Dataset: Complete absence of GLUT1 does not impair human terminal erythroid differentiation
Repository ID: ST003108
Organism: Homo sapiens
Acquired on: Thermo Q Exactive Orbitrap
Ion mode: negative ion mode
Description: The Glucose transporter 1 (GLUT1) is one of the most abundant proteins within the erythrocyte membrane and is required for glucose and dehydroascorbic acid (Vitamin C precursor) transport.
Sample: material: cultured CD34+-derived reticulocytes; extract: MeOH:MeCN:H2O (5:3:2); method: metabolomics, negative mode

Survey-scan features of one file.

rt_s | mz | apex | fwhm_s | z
227 | 220.9554 | 1.9e4 | 4 | -
227 | 265.1477 | 1.9e4 | 3 | -
227 | 446.2285 | 1.7e4 | 3 | -
227 | 438.1965 | 1.6e4 | 3 | -
227 | 434.8247 | 1.5e4 | 2 | -
227 | 240.0810 | 1.5e4 | 10 | -
227 | 339.7958 | 1.5e4 | 4 | -
227 | 218.9437 | 1.4e4 | 3 | -
227 | 302.0515 | 1.3e4 | 7 | -
227 | 254.9261 | 1.3e4 | 3 | -
227 | 478.1663 | 6.0e4 | 3 | 1
227 | 436.1998 | 3.9e4 | 3 | -
227 | 460.2444 | 3.0e4 | 3 | -
227 | 256.9219 | 2.1e4 | 3 | -
227 | 156.9961 | 1.9e4 | 3 | -
227 | 134.9144 | 1.6e4 | 4 | -
227 | 482.2142 | 1.4e4 | 3 | -
227 | 312.8977 | 1.4e4 | 4 | -
227 | 294.8867 | 1.4e4 | 4 | -
228 | 161.8928 | 4.3e4 | 6 | -
228 | 199.9528 | 2.0e4 | 11 | -
228 | 299.2589 | 9.5e3 | 6 | -
228 | 306.8567 | 8.7e3 | 4 | -
228 | 239.8710 | 6.8e4 | 9 | -
228 | 164.8943 | 4.4e4 | 6 | -
228 | 158.8919 | 4.1e4 | 6 | -
228 | 111.0072 | 2.9e4 | 9 | -
228 | 274.3526 | 2.9e4 | 4 | -
228 | 271.2276 | 2.2e4 | 12 | -
228 | 400.2231 | 2.1e4 | 3 | -
228 | 154.9739 | 1.6e4 | 10 | -
228 | 456.2187 | 1.5e4 | 2 | -
228 | 312.8558 | 1.4e4 | 4 | -
228 | 309.8558 | 1.3e4 | 2 | -
228 | 282.2517 | 1.2e4 | 7 | -
228 | 113.9503 | 1.2e4 | 7 | -
228 | 110.0232 | 1.0e4 | 3 | -
228 | 394.3017 | 9.9e3 | 6 | -
228 | 587.9788 | 9.8e3 | 3 | -
228 | 416.1971 | 8.7e3 | 3 | -
229 | 426.0220 | 2.5e4 | 11 | -
229 | 95.9786 | 2.4e4 | 8 | -
229 | 214.8586 | 2.1e4 | 11 | -
229 | 476.2190 | 2.0e4 | 3 | -
229 | 218.8516 | 1.3e4 | 11 | -
229 | 80.0101 | 1.2e4 | 8 | -
229 | 404.2568 | 1.2e4 | 3 | -
229 | 220.8865 | 1.0e4 | 7 | -
229 | 178.8873 | 8.8e3 | 12 | -
229 | 166.9739 | 5.3e4 | 7 | -
229 | 505.9880 | 5.1e4 | 11 | -
229 | 314.3358 | 3.8e4 | 7 | -
229 | 354.3189 | 3.5e4 | 8 | -
229 | 392.2571 | 2.1e4 | 3 | -
229 | 480.1826 | 2.1e4 | 2 | -
229 | 196.9094 | 1.8e4 | 9 | -
229 | 462.2603 | 1.1e4 | 2 | -
229 | 184.9847 | 9.7e3 | 10 | -
229 | 527.9704 | 9.3e3 | 14 | -
229 | 96.9758 | 8.9e3 | 7 | -
229 | 241.8698 | 8.2e3 | 7 | -
229 | 168.9882 | 7.6e3 | 4 | -
229 | 138.9091 | 4.4e4 | 19 | -
229 | 302.9076 | 2.7e4 | 6 | -
229 | 154.8831 | 2.2e4 | 10 | -
229 | 132.9220 | 1.5e4 | 7 | -
229 | 270.9345 | 1.2e4 | 7 | -
229 | 364.8770 | 1.2e4 | 7 | -
229 | 469.7459 | 1.2e4 | 6 | -
229 | 180.9510 | 1.0e4 | 10 | -
229 | 259.9201 | 1.0e4 | 6 | -
229 | 324.9192 | 9.8e3 | 5 | -
229 | 324.8896 | 9.3e3 | 4 | -
229 | 155.0701 | 8.3e3 | 5 | -
230 | 137.9949 | 3.3e4 | 7 | -
230 | 158.9241 | 2.4e4 | 9 | -
230 | 139.9742 | 2.1e4 | 8 | -
230 | 222.9313 | 4.9e3 | 9 | -
230 | 74.9603 | 2.2e4 | 11 | -
230 | 194.8762 | 9.7e3 | 7 | -
230 | 321.0805 | 9.6e3 | 13 | -
230 | 260.9169 | 9.4e3 | 8 | -
230 | 108.0201 | 8.5e3 | 4 | -
230 | 462.1166 | 5.4e3 | 7 | -
231 | 286.9337 | 3.3e4 | 9 | -
231 | 161.0991 | 2.6e4 | 10 | -
231 | 178.8833 | 2.2e4 | 8 | -
231 | 95.9841 | 1.7e4 | 9 | -
231 | 406.2725 | 1.4e4 | 4 | -
231 | 338.8933 | 1.3e4 | 9 | -
231 | 358.8373 | 1.1e4 | 6 | -
231 | 257.9245 | 1.1e4 | 10 | -
231 | 278.9278 | 7.5e3 | 5 | -
231 | 230.9160 | 4.4e3 | 9 | -
231 | 337.8981 | 4.3e3 | 7 | -
231 | 258.9208 | 3.7e4 | 10 | -
231 | 166.9825 | 1.3e4 | 10 | -
231 | 234.9132 | 9.5e3 | 7 | -
231 | 340.9238 | 7.0e3 | 11 | -
231 | 170.9775 | 6.7e3 | 9 | -
